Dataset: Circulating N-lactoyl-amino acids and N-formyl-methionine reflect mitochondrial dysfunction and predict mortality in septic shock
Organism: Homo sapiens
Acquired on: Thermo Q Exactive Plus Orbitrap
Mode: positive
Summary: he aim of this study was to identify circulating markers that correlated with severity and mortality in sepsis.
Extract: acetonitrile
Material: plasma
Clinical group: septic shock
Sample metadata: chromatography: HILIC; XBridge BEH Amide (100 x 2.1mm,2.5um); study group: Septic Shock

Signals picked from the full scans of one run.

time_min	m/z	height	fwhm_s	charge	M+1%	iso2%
2.78	305.161	1.7e5	12	1	15	-
2.78	194.130	1.1e5	30	-	-	-
2.78	431.107	9.3e4	24	-	-	-
2.78	199.108	8.5e4	14	-	-	-
2.78	523.287	7.9e4	24	-	-	-
2.78	357.246	7.3e4	34	-	-	-
2.78	210.076	6.1e4	29	-	-	-
2.78	807.278	5.9e4	21	1	44	-
2.78	312.126	5.8e4	47	-	-	-
2.80	271.165	1.2e6	29	1	14	-
2.80	235.119	9.3e5	11	1	12	-
2.80	395.196	3.7e5	22	1	24	-
2.80	472.303	2.4e5	28	-	-	-
2.80	232.064	1.9e5	13	-	-	-
2.80	329.218	1.6e5	29	-	-	-
2.80	238.063	1.1e5	26	-	-	-
2.80	512.335	1.1e5	20	1	36	-
2.80	212.103	1.1e5	12	-	-	-
2.80	135.044	8.4e4	28	-	-	-
2.80	488.277	6.1e4	32	-	-	-
2.82	309.121	3.0e5	26	1	14	-
2.82	234.085	1.1e5	11	-	-	-
2.82	291.253	8.5e4	11	-	-	-
2.82	132.987	6.2e4	13	-	-	-
2.84	140.082	3.9e5	14	-	-	-
2.84	248.168	2.7e5	18	1	14	-
2.84	258.108	1.8e5	13	-	-	-
2.84	131.045	1.1e5	11	-	-	-
2.84	283.048	6.4e4	18	-	-	-
2.86	267.074	3.6e5	20	1	15	-
2.86	305.110	2.2e5	20	-	-	-
2.86	198.062	2.1e5	13	-	-	-
2.86	412.142	1.4e5	24	-	-	-
2.86	167.074	1.3e5	12	-	-	-
2.86	85.028	1.2e5	20	-	-	-
2.86	95.060	9.1e4	24	-	-	-
2.86	231.141	7.3e4	17	-	-	-
2.88	170.060	3.9e5	26	1	16	-
2.88	180.056	8.3e4	19	-	-	-
2.90	245.092	4.4e5	26	1	18	-
2.90	121.028	6.4e4	26	-	-	-
2.90	318.052	5.8e4	24	-	-	-
2.90	474.291	5.8e4	23	-	-	-
2.92	560.114	5.4e5	24	1	24	-
2.92	360.274	2.2e5	28	1	24	-
2.92	413.119	1.6e5	21	-	-	-
2.92	180.059	1.2e5	19	-	-	-
2.92	180.073	1.1e5	11	-	-	-
2.92	134.060	1.0e5	21	-	-	-
2.92	433.314	9.3e4	37	-	-	-
2.92	473.306	6.7e4	30	-	-	-
2.92	180.076	6.1e4	12	-	-	-
2.94	162.055	5.2e5	21	-	-	-
2.94	143.081	1.6e5	17	-	-	-
2.94	125.071	1.4e5	32	-	-	-
2.94	202.086	1.3e5	24	-	-	-
2.94	145.076	9.2e4	15	-	-	-
2.94	218.081	8.2e4	26	-	-	-
2.94	174.055	7.2e4	25	-	-	-
2.94	279.159	6.6e4	29	-	-	-
2.94	477.173	6.5e4	12	-	-	-
2.94	194.085	6.1e4	8	-	-	-
2.94	188.054	5.9e4	8	-	-	-
2.96	409.147	1.2e6	14	1	20	3
2.96	168.102	6.6e5	14	1	10	-
2.96	304.056	5.8e5	18	1	13	-
2.96	415.153	3.4e5	11	1	20	-
2.96	230.048	2.6e5	13	-	-	-
2.96	387.165	2.6e5	13	-	-	-
2.96	281.147	2.3e5	13	-	-	-
2.96	518.317	2.0e5	17	2	46	-
2.96	286.014	2.0e5	13	-	-	-
2.96	202.047	2.0e5	15	-	-	-
2.96	425.120	1.7e5	15	-	-	-
2.96	479.228	1.6e5	25	1	27	-
2.96	185.071	1.4e5	20	-	-	-
2.96	359.124	1.2e5	30	-	-	-
2.96	259.165	1.2e5	17	-	-	-
2.96	283.129	1.2e5	24	-	-	-
2.96	303.095	1.1e5	15	-	-	-
2.96	151.075	1.0e5	44	-	-	-
2.96	408.134	1.0e5	18	-	-	-
2.96	165.091	8.2e4	18	-	-	-
2.96	423.104	8.0e4	17	-	-	-
2.96	123.044	7.4e4	15	-	-	-
2.96	129.066	7.1e4	27	-	-	-
2.98	286.103	8.8e5	12	1	13	-
2.98	583.254	7.9e5	23	1	39	-
2.98	150.091	7.4e5	14	1	10	-
2.98	308.085	6.6e5	13	1	12	44
2.98	193.122	5.9e5	17	1	13	-
2.98	209.117	5.7e5	32	1	12	-
2.98	120.044	4.9e5	15	1	9	-
2.98	112.051	4.8e5	13	-	-	-
2.98	195.076	4.0e5	14	1	11	20
2.98	369.154	3.9e5	18	1	26	-
2.98	432.310	3.0e5	37	-	-	-
2.98	450.321	2.9e5	37	1	31	-
2.98	166.072	2.3e5	11	-	-	-
2.98	324.059	1.9e5	13	-	-	-
2.98	284.107	1.8e5	12	-	-	-
2.98	517.092	1.8e5	12	-	-	-
2.98	208.097	1.4e5	19	-	-	-
2.98	351.143	8.0e4	13	-	-	-
2.98	354.227	7.4e4	24	-	-	-
2.98	292.022	7.2e4	15	-	-	-
2.98	359.101	7.0e4	23	-	-	-
2.98	281.113	7.0e4	17	-	-	-
2.98	386.124	6.9e4	26	-	-	-
2.98	230.140	6.1e4	50	-	-	-
2.98	100.039	6.1e4	13	-	-	-
2.98	246.152	6.0e4	15	-	-	-
2.98	265.116	5.8e4	24	-	-	-
3.00	321.059	5.0e5	14	1	13	8
3.00	206.117	2.3e5	12	-	-	-
3.00	414.300	1.8e5	38	1	38	-
3.00	77.038	1.5e5	23	-	-	-
3.00	581.239	1.4e5	19	-	-	-
3.00	496.303	1.3e5	18	2	40	-
3.00	587.181	8.8e4	9	-	-	-
3.00	230.079	8.5e4	15	-	-	-
3.00	315.134	7.8e4	19	-	-	-
3.00	298.201	6.6e4	17	-	-	-
3.02	423.081	1.3e5	17	-	-	-
3.02	152.058	5.9e4	11	-	-	-
3.02	720.188	5.8e4	8	-	-	-
3.04	136.062	5.7e5	11	-	-	-
3.04	341.157	4.9e5	11	1	12	-
3.04	419.110	2.7e5	14	-	-	-
3.04	141.139	2.4e5	11	-	-	-
3.04	474.163	1.9e5	9	1	27	31
3.04	180.057	1.3e5	20	-	-	-
3.04	105.030	1.3e5	14	-	-	-
3.04	370.063	1.2e5	14	-	-	-
3.04	222.068	9.1e4	14	-	-	-
3.04	582.244	8.8e4	23	-	-	-
3.04	173.043	6.7e4	11	-	-	-
3.06	246.108	1.1e6	9	1	9	-
3.06	562.343	5.5e5	18	2	54	-
3.06	454.066	5.2e5	12	1	20	36
3.06	540.330	3.3e5	20	2	59	-
3.06	276.100	2.8e5	11	1	15	33
3.06	100.112	1.7e5	96	-	-	-
3.06	256.300	1.4e5	36	-	-	-
3.06	218.048	1.3e5	12	-	-	-
3.06	125.015	1.0e5	13	-	-	-
3.06	130.050	7.9e4	27	-	-	-
3.06	198.058	6.6e4	12	-	-	-
3.06	192.110	6.4e4	18	-	-	-
3.06	202.180	6.0e4	5	-	-	-
3.06	167.056	5.9e4	12	-	-	-
3.08	279.131	7.6e5	7	1	14	-
3.08	257.149	5.7e5	9	1	13	-
3.08	407.131	4.4e5	19	-	-	-
3.08	181.060	4.3e5	9	1	9	-
3.08	305.186	2.5e5	8	1	23	-
3.08	585.359	1.7e5	18	-	-	-
3.08	291.131	1.0e5	14	-	-	-
3.08	295.105	9.8e4	7	-	-	-
3.08	392.113	9.6e4	7	-	-	-
3.08	285.123	9.3e4	25	-	-	-
3.08	461.131	8.9e4	13	-	-	-
3.08	315.202	8.5e4	7	-	-	-
3.08	466.087	8.5e4	9	-	-	-
3.08	585.262	7.3e4	25	-	-	-
3.08	269.149	7.3e4	13	-	-	-
3.08	207.057	6.5e4	14	-	-	-
3.08	352.120	6.4e4	7	-	-	-
3.10	494.083	5.4e5	7	1	19	-
3.10	472.101	1.9e5	11	-	-	-
3.10	510.057	1.4e5	7	-	-	-
3.10	441.124	1.3e5	6	-	-	-
3.10	140.959	9.1e4	18	-	-	-
3.10	490.131	8.6e4	7	-	-	-
3.10	370.132	8.4e4	8	-	-	-
3.10	274.083	7.5e4	6	-	-	-
3.10	110.035	6.5e4	7	-	-	-
3.10	345.178	6.3e4	7	-	-	-
3.12	273.084	2.3e5	8	-	-	-
3.12	200.054	1.6e5	7	-	-	-
3.12	256.073	1.1e5	5	-	-	-
3.12	235.108	1.0e5	5	-	-	-
3.12	331.115	8.2e4	5	-	-	-
3.12	286.188	6.3e4	6	-	-	-
3.14	175.002	8.7e5	6	-	-	-
3.14	224.029	5.0e5	20	-	-	-
3.14	295.066	4.7e5	5	-	-	-
3.14	138.043	2.9e5	7	-	-	-
3.14	403.087	2.4e5	19	-	-	-
3.14	226.068	1.0e5	5	-	-	-
3.14	240.003	1.0e5	19	-	-	-
3.14	323.196	8.4e4	8	-	-	-
3.14	379.193	7.2e4	5	-	-	-
3.14	211.133	6.3e4	19	-	-	-
3.16	584.356	7.7e5	20	2	61	-
3.16	247.144	7.1e5	12	-	-	-
3.16	252.078	3.8e5	10	-	-	-
3.16	396.162	2.9e5	13	-	-	-
3.16	274.201	2.0e5	15	-	-	-
3.16	402.284	1.5e5	13	-	-	-
